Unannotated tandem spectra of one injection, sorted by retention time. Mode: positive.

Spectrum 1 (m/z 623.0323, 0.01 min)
HIGH (over 30%) | 477.9878,540.0055,558.0157,623.0327
MID (10 to 30%) | 331.9535,393.9690,413.9771,415.9716,455.9865,475.9930,541.0057
LOW (up to 10%) | 269.9369,287.9433,289.9444,290.9268,291.9347,311.9486,333.9505,351.9582,353.9545,395.9623,457.9843

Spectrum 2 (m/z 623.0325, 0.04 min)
HIGH (over 30%) | 477.9890,540.0063,558.0178,623.0316
MID (10 to 30%) | 331.9537,393.9690,413.9742,415.9725,455.9868,475.9933,541.0070
LOW (up to 10%) | 287.9482,289.9419,290.9286,291.9348,349.9669,351.9585,353.9525,373.9620,416.9599,457.9808,478.9834

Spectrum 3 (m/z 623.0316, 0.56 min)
HIGH (over 30%) | 477.9872,540.0059,558.0186,623.0328
MID (10 to 30%) | 331.9501,351.9592,393.9700,413.9754,415.9699,455.9879,475.9927,541.0060
LOW (up to 10%) | 269.9354,287.9492,289.9414,291.9402,309.9528,353.9566,373.9666,457.9816,478.9868,559.0214

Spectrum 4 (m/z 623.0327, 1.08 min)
HIGH (over 30%) | 477.9903,540.0059,558.0189,623.0317
MID (10 to 30%) | 331.9534,393.9703,413.9748,415.9709,455.9878,475.9924,541.0081
LOW (up to 10%) | 125.9921,287.9453,289.9416,290.9297,333.9502,351.9585,353.9550,395.9673,457.9781,478.9909,559.0162

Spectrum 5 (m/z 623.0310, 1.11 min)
HIGH (over 30%) | 477.9903,540.0066,558.0177,623.0320
MID (10 to 30%) | 331.9517,393.9684,413.9752,415.9724,455.9868,475.9944,541.0095
LOW (up to 10%) | 245.9356,269.9352,287.9457,289.9427,291.9402,333.9485,351.9584,391.9736,395.9679,457.9843,478.9808

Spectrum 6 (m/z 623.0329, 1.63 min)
HIGH (over 30%) | 477.9863,540.0049,558.0159,623.0321
MID (10 to 30%) | 331.9533,393.9698,413.9772,415.9717,455.9850,475.9929,541.0119
LOW (up to 10%) | 269.9385,274.9349,287.9506,289.9441,290.9262,291.9350,333.9473,351.9579,353.9524,457.9840,478.9884

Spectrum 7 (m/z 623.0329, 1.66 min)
HIGH (over 30%) | 477.9907,540.0059,558.0164,623.0310
MID (10 to 30%) | 331.9530,393.9685,413.9756,415.9701,455.9853,475.9937,541.0084
LOW (up to 10%) | 269.9365,287.9478,289.9407,329.9576,333.9488,351.9576,353.9540,373.9658,457.9830,478.9855,559.0179

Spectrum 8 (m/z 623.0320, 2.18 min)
HIGH (over 30%) | 477.9865,540.0060,558.0172,623.0308
MID (10 to 30%) | 331.9525,393.9715,413.9744,415.9729,455.9899,475.9929,541.0060
LOW (up to 10%) | 287.9415,289.9424,290.9292,333.9518,351.9590,352.9400,353.9539,373.9663,416.9596,457.9835,478.9788

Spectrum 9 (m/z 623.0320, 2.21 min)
HIGH (over 30%) | 477.9878,540.0048,558.0168,623.0315
MID (10 to 30%) | 331.9522,351.9584,393.9693,413.9749,415.9721,455.9858,475.9914,541.0097
LOW (up to 10%) | 125.9910,287.9446,289.9407,290.9259,291.9431,353.9567,373.9615,395.9654,457.9850,478.9847

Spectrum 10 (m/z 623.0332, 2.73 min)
HIGH (over 30%) | 477.9890,540.0055,558.0181,623.0324
MID (10 to 30%) | 331.9510,393.9687,413.9761,415.9716,455.9860,475.9914,541.0069
LOW (up to 10%) | 125.9911,287.9483,289.9431,290.9269,329.9534,351.9583,353.9564,373.9641,395.9679,457.9787,478.9903

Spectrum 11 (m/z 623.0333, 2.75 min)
HIGH (over 30%) | 477.9901,540.0059,558.0159,623.0316
MID (10 to 30%) | 331.9530,393.9682,413.9765,415.9673,455.9898,475.9933,541.0060
LOW (up to 10%) | 269.9360,287.9473,289.9423,290.9261,291.9363,333.9495,351.9601,353.9546,395.9673,457.9832,478.9904

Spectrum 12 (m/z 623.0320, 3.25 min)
HIGH (over 30%) | 477.9895,540.0054,558.0187,623.0322
MID (10 to 30%) | 331.9516,393.9709,413.9744,415.9718,455.9856,475.9938,541.0088
LOW (up to 10%) | 269.9381,287.9495,289.9430,290.9239,333.9518,351.9589,353.9547,373.9638,395.9655,457.9840,478.9839

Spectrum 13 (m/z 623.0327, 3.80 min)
HIGH (over 30%) | 477.9889,540.0053,558.0162,623.0309
MID (10 to 30%) | 331.9544,351.9607,393.9710,413.9772,415.9703,455.9863,475.9905,541.0110
LOW (up to 10%) | 125.9890,269.9390,289.9449,290.9266,329.9560,353.9590,373.9593,457.9828,478.9733,559.0209

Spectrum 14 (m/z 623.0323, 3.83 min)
HIGH (over 30%) | 477.9884,540.0054,558.0168,623.0342
MID (10 to 30%) | 331.9514,393.9681,413.9757,415.9737,455.9877,475.9955,541.0109
LOW (up to 10%) | 274.9314,287.9459,289.9443,290.9277,291.9384,351.9608,353.9590,373.9599,395.9653,457.9845,478.9873

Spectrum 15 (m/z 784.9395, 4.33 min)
HIGH (over 30%) | 462.2662,516.2999,538.2788
MID (10 to 30%) | 208.0642,337.2491,413.2619,463.2690,480.2827,498.2868,502.2565,517.3029,520.2695,539.2834
LOW (up to 10%) | 148.0060,338.2540,431.2774,464.2722,481.2755,484.2421,499.2918,521.2771,540.2826

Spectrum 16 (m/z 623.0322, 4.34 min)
HIGH (over 30%) | 477.9892,540.0054,558.0170,623.0325
MID (10 to 30%) | 331.9521,393.9690,413.9768,415.9715,455.9877,475.9946,541.0048
LOW (up to 10%) | 269.9375,287.9468,289.9422,290.9287,351.9597,353.9563,373.9650,395.9654,457.9807,478.9860,559.0220

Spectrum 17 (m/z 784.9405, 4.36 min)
HIGH (over 30%) | 208.0623,337.2496,462.2610,463.2680,516.2917,538.2792
MID (10 to 30%) | 148.0048,462.1851,464.2628,480.2761,498.2917,502.2627,517.3002,520.2630,539.2856,540.2762
LOW (up to 10%) | 338.2534,413.2724,431.2708,484.2406,520.2031,521.2676

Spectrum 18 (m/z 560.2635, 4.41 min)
HIGH (over 30%) | 560.2565
LOW (up to 10%) | 208.0611,295.2377,296.0005,319.1476,364.0847,463.2501,468.1872,506.2390,508.2145,522.2120,524.2114,524.2669,525.2411,554.2226,558.1898

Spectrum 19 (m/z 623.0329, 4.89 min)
HIGH (over 30%) | 477.9904,540.0043,558.0166,623.0310
MID (10 to 30%) | 289.9422,331.9531,393.9662,413.9763,415.9655,455.9872,475.9920,541.0123
LOW (up to 10%) | 125.9911,269.9348,290.9246,329.9608,351.9598,353.9524,373.9641,395.9671,457.9864,478.9859

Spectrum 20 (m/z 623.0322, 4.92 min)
HIGH (over 30%) | 477.9872,540.0045,558.0156,623.0318
MID (10 to 30%) | 331.9499,351.9594,393.9661,413.9753,415.9691,455.9849,475.9939
LOW (up to 10%) | 245.9391,287.9489,289.9396,291.9388,353.9575,373.9629,395.9711,457.9815,478.9913,541.0039,559.0219

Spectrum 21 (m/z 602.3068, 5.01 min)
HIGH (over 30%) | 602.3070
MID (10 to 30%) | 169.9877,225.9988,600.2999
LOW (up to 10%) | 109.1069,167.1164,247.0188,273.0188,296.2142,412.8752,465.2226,564.2825

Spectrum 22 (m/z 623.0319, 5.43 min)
HIGH (over 30%) | 477.9877,540.0051,558.0177,623.0316
MID (10 to 30%) | 393.9666,413.9773,415.9721,455.9882,475.9927,541.0090
LOW (up to 10%) | 204.9746,289.9424,291.9366,309.9528,331.9455,333.9478,351.9634,353.9569,373.9614,395.9546,457.9845,559.0229

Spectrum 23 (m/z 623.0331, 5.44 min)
HIGH (over 30%) | 477.9861,540.0052,558.0175,623.0311
MID (10 to 30%) | 331.9522,351.9575,393.9692,413.9779,415.9703,455.9847,475.9921,541.0084
LOW (up to 10%) | 269.9377,287.9473,289.9430,290.9219,291.9427,311.9496,395.9634,457.9844,478.9790,559.0188

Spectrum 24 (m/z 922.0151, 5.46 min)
HIGH (over 30%) | 922.0073
MID (10 to 30%) | 282.2803
LOW (up to 10%) | 140.0643,208.0282,279.1956,283.2704,284.8568,300.2928,464.2961,789.9929

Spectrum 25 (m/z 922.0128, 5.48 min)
HIGH (over 30%) | 922.0160
MID (10 to 30%) | 282.2840
LOW (up to 10%) | 165.0660,252.2698,300.2941,441.3520,536.9086,560.2828,573.2745,621.1865,639.0912,677.9579,720.1202,790.0347

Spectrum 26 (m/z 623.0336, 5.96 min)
HIGH (over 30%) | 477.9895,540.0040,558.0159,623.0342
MID (10 to 30%) | 331.9521,351.9577,393.9701,413.9756,415.9740,455.9872,475.9904,541.0145
LOW (up to 10%) | 269.9411,287.9465,289.9445,290.9258,311.9465,329.9584,353.9507,395.9666,457.9802,478.9930

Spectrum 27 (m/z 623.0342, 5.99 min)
HIGH (over 30%) | 477.9904,540.0059,558.0142,623.0325
MID (10 to 30%) | 289.9425,331.9510,351.9564,393.9706,413.9814,415.9661,455.9839,475.9948,541.0122
LOW (up to 10%) | 125.9913,291.9378,333.9472,353.9628,373.9609,395.9705,457.9835,477.9146,559.0219

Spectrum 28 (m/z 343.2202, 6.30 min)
HIGH (over 30%) | 283.2617
MID (10 to 30%) | 283.2211,284.2662
LOW (up to 10%) | 141.0684,147.0472,184.0710,251.0388,265.1247

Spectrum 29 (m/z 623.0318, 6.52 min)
HIGH (over 30%) | 477.9856,540.0056,558.0139,623.0292
MID (10 to 30%) | 331.9538,351.9658,393.9692,413.9716,415.9712,455.9884,475.9850,541.0079
LOW (up to 10%) | 125.9887,289.9292,290.9262,333.9462,351.9329,353.9322,353.9573,395.9651,457.9916,559.0201

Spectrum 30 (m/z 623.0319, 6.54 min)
HIGH (over 30%) | 477.9898,540.0059,558.0148,623.0294
MID (10 to 30%) | 331.9519,351.9618,393.9681,413.9756,415.9744,455.9870,457.9798,475.9943,541.0095
LOW (up to 10%) | 125.9919,204.9759,287.9460,289.9430,291.9346,333.9489,373.9645,395.9680,456.9951

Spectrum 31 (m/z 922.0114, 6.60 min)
HIGH (over 30%) | 301.1379,922.0185
MID (10 to 30%) | 302.1469
LOW (up to 10%) | 135.0065,164.8281,179.0403,184.0711,215.1397,216.9179,265.2365,284.8737,308.0079,324.1252,374.1613,677.9722,789.9898

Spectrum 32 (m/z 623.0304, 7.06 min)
HIGH (over 30%) | 477.9891,540.0035,558.0154,623.0342
MID (10 to 30%) | 393.9725,413.9741,415.9704,455.9885,475.9871,540.9958
LOW (up to 10%) | 125.9911,290.9308,309.9537,331.9537,333.9476,351.9351,351.9585,352.9394,353.9552,395.9607,457.9810,478.9839

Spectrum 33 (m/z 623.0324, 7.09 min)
HIGH (over 30%) | 477.9878,540.0028,558.0156,623.0289
MID (10 to 30%) | 393.9636,413.9804,415.9759,455.9897,475.9956,541.0217
LOW (up to 10%) | 204.9753,287.9404,289.9448,290.9262,311.9463,331.9543,333.9500,351.9574,414.9700,457.9907,478.9790,559.0189

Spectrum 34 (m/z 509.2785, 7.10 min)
HIGH (over 30%) | 509.2781
MID (10 to 30%) | 453.2130
LOW (up to 10%) | 123.1200,184.0742,376.3627,397.1385,454.2245

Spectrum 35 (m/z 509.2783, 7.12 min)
HIGH (over 30%) | 509.2727
MID (10 to 30%) | 453.2265
LOW (up to 10%) | 191.1028,241.1527,331.1976,376.0793,397.1697,453.9816,454.2214

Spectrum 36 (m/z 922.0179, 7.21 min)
HIGH (over 30%) | 922.0140
MID (10 to 30%) | 184.0706
LOW (up to 10%) | 104.1081,134.9971,218.9170,301.1345,349.2110,415.1921,497.3288,631.3279

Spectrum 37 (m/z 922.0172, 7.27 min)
HIGH (over 30%) | 922.0078
MID (10 to 30%) | 184.0692,325.2086
LOW (up to 10%) | 379.2496,379.2853,380.2330,431.9523,543.4995,684.3859

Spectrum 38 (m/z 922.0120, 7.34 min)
HIGH (over 30%) | 922.0065
MID (10 to 30%) | 301.1409,789.9922
LOW (up to 10%) | 134.9966,184.0657,192.9229,216.9146,226.9467,234.9228,242.9582,252.9113,297.9887,337.2747,349.1974,395.3177,399.9901,438.1872,465.2281,587.2552

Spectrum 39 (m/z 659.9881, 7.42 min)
HIGH (over 30%) | 267.1198,323.1873
MID (10 to 30%) | 163.1136,324.1907,433.1859,527.2935,528.3003
LOW (up to 10%) | 101.0663,135.0020,149.0541,163.0863,184.0740,205.1261,219.1682,268.1261,302.1521,324.1590,365.1981,415.1145,415.1544,416.1653,471.2170

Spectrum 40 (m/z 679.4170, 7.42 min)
HIGH (over 30%) | 679.4166
LOW (up to 10%) | 163.1074,184.0749,200.9556,222.0902,367.2887,401.2156,574.8616,677.3993

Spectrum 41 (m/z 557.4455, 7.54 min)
HIGH (over 30%) | 301.2071,302.2043
MID (10 to 30%) | 301.1441
LOW (up to 10%) | 135.0011,165.1466,184.0723,301.1160,329.2598,514.3077

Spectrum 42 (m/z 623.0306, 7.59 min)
HIGH (over 30%) | 477.9902,540.0069,623.0312
MID (10 to 30%) | 331.9518,393.9644,415.9675,455.9881,475.9918,541.0122,558.0166
LOW (up to 10%) | 269.9286,287.9518,289.9462,291.9437,329.9582,351.9599,353.9450,395.9703,411.9877,413.9732,457.9834,539.9078

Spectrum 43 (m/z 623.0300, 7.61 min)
HIGH (over 30%) | 477.9869,540.0059,623.0322
MID (10 to 30%) | 331.9521,393.9723,413.9763,415.9712,455.9869,457.9766,475.9915,541.0107,558.0200
LOW (up to 10%) | 289.9455,309.9598,333.9468,351.9594,353.9572,373.9646,395.9651,496.0169,539.8992,559.0193

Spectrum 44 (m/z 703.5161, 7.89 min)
HIGH (over 30%) | 184.0727,363.2478
MID (10 to 30%) | 251.1216,364.2527
LOW (up to 10%) | 139.0005,185.0708,226.9509,251.0781,252.1303,269.1409,364.1735,365.2542

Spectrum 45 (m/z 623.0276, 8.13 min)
HIGH (over 30%) | 477.9885,540.0040,558.0202,623.0298
MID (10 to 30%) | 289.9370,331.9528,393.9671,413.9761,415.9719,455.9828,457.9791,475.9944
LOW (up to 10%) | 245.9362,287.9436,331.9256,333.9473,351.9504,353.9577,373.9636,394.9768,478.9971,541.0104

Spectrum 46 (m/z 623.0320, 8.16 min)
HIGH (over 30%) | 477.9764,540.0083,623.0305
MID (10 to 30%) | 216.9231,291.9381,331.9578,353.9644,393.9663,413.9760,415.9732,455.9855,475.9868,541.0146,558.0134
LOW (up to 10%) | 204.9718,226.9551,289.9538,332.9442,351.9597,415.9397,457.9878,559.0242

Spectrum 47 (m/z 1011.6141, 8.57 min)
HIGH (over 30%) | 1011.6265
MID (10 to 30%) | 336.9377
LOW (up to 10%) | 153.0174,158.9720,179.1532,200.9493,210.0560,216.9278,220.1830,226.9526,259.1653,270.9718,332.8353,383.2765,400.8109,404.9022,564.8815,751.5797,809.6861,810.5570,952.6332,1009.5645

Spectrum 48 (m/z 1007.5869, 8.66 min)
HIGH (over 30%) | 939.6014,940.6008
MID (10 to 30%) | 941.6006
LOW (up to 10%) | 184.0630,200.9582,226.9501,336.9086,394.8791,498.9110,598.8307,937.5851,938.5698,939.2014,939.2842,939.3802,939.4309,940.3768,940.4888,941.5342,942.5984,943.5829

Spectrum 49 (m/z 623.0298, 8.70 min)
HIGH (over 30%) | 477.9881,540.0056,558.0137,623.0325
MID (10 to 30%) | 216.9204,267.9363,287.9454,289.9431,331.9498,351.9558,352.9485,373.9636,393.9656,413.9762,415.9701,455.9933,475.9933,541.0038
LOW (up to 10%) | 125.9929,269.9940,393.9241,414.9615

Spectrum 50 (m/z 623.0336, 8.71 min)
HIGH (over 30%) | 475.9898,477.9795,540.0056,623.0311
MID (10 to 30%) | 226.9451,331.9502,393.9657,413.9832,455.9816,558.0182
LOW (up to 10%) | 216.9231,218.9202,287.9434,290.9290,351.9433,352.9308,353.9532,373.9579,393.9265,415.9677,457.9866,541.0095

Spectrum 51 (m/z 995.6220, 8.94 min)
HIGH (over 30%) | 226.9484,995.6297
MID (10 to 30%) | 158.9577,218.9220
LOW (up to 10%) | 200.9432,216.9248,248.8846,270.9838,358.8463,362.9320,380.3711,384.8540,394.8864,400.8338,402.8417,420.8845,462.8748,520.8294,536.7964,588.8193,650.8596,833.6522

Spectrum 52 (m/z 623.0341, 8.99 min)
HIGH (over 30%) | 216.9201,226.9539,393.9708,413.9792,477.9908,540.0118,558.0163,623.0269
MID (10 to 30%) | 125.9958,158.9642,204.9761,218.9189,246.9150,289.9441,331.9429,341.2091,351.9457,395.9657,455.9841,475.9945,478.9794,541.0077

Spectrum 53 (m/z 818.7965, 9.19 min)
HIGH (over 30%) | 158.9615,184.0721,216.9234,226.9500
MID (10 to 30%) | 200.9530,206.8942,218.9227,342.8611,352.8986
LOW (up to 10%) | 135.0107,149.0488,162.0525,167.0392,185.0801,218.8913,241.0687,291.0218,344.8514,345.9774,361.0067,410.8616,480.9396

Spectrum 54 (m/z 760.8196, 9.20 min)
HIGH (over 30%) | 184.0740,216.9246,218.9201,226.9505
MID (10 to 30%) | 158.9624,200.9486,284.9079,352.8990
LOW (up to 10%) | 185.0695,206.8862,227.9547,232.9191,235.9140,270.9784,288.9668,294.9346,300.9471,302.8987,312.9729,362.9282,420.8793

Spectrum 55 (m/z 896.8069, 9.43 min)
HIGH (over 30%) | 216.9250,226.9490
MID (10 to 30%) | 158.9583,218.9229,352.8965,362.9225,420.8838,430.9118,560.4949,561.4852,569.3771
LOW (up to 10%) | 138.9143,176.0748,200.9533,216.1036,226.9100,270.9623,272.9781,354.9082,386.8510,422.8753,556.8376

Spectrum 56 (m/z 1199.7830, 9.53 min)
HIGH (over 30%) | 1199.7747
LOW (up to 10%) | 675.3412,785.3654,1197.7393,1197.7999

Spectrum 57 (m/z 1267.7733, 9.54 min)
HIGH (over 30%) | 1199.7913,1200.7825,1201.7842
MID (10 to 30%) | 1200.6544,1202.8252,1267.7689
LOW (up to 10%) | 736.8052,1199.5710,1201.6155,1202.7548

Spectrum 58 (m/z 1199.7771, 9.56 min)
HIGH (over 30%) | 1199.7803
LOW (up to 10%) | 299.0861,355.0771,429.1058,588.6102,677.2688,733.3367,824.5993,1197.6273,1197.7574

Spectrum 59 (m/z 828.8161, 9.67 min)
HIGH (over 30%) | 216.9237,226.9486
MID (10 to 30%) | 135.0054,218.9180,226.9078,294.9383,352.8889,362.8996,420.8869
LOW (up to 10%) | 158.9530,173.0080,176.0650,200.9453,206.8881,243.9335,284.8945,354.8923,362.9230,420.8514,421.9275,490.8670,556.8475

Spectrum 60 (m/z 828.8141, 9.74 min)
HIGH (over 30%) | 216.9217,226.9512
MID (10 to 30%) | 158.9658,200.9481,218.9215,352.8997,362.9218,420.8765
LOW (up to 10%) | 156.9850,184.0770,206.8919,216.8588,216.8790,226.8952,228.9465,270.9741,284.9026,294.9415,354.8894,384.8370,422.8851,430.9030

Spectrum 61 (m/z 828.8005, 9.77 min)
HIGH (over 30%) | 216.9220,226.9506,352.9004
MID (10 to 30%) | 158.9659,200.9559,218.8959,227.9420,294.9299,362.9237,420.8850
LOW (up to 10%) | 218.9227,248.8752,260.9569,270.9724,350.9093,352.8434,373.1413,404.9008,430.9097,488.8755,574.7837,624.8575

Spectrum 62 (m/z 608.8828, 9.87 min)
HIGH (over 30%) | 200.9519
MID (10 to 30%) | 158.9691,216.8891,216.9242,226.9492,270.9743,283.2561,336.9250,355.0689
LOW (up to 10%) | 133.9759,135.0014,167.0549,206.8943,218.9222,226.9041,285.0113,318.8911,355.0334,356.0450,356.0735

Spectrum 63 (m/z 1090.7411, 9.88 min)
HIGH (over 30%) | 226.9478
MID (10 to 30%) | 158.9669,216.9272,218.9189,226.9097,294.9379,362.9098,362.9321,430.9110,685.4371
LOW (up to 10%) | 412.8359,420.8881,422.8437,422.8850,425.2096,478.8549,489.8915,498.8892,614.7985,682.8077,685.3376,686.4085

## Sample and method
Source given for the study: animalia
Mass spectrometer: maXis
Preparation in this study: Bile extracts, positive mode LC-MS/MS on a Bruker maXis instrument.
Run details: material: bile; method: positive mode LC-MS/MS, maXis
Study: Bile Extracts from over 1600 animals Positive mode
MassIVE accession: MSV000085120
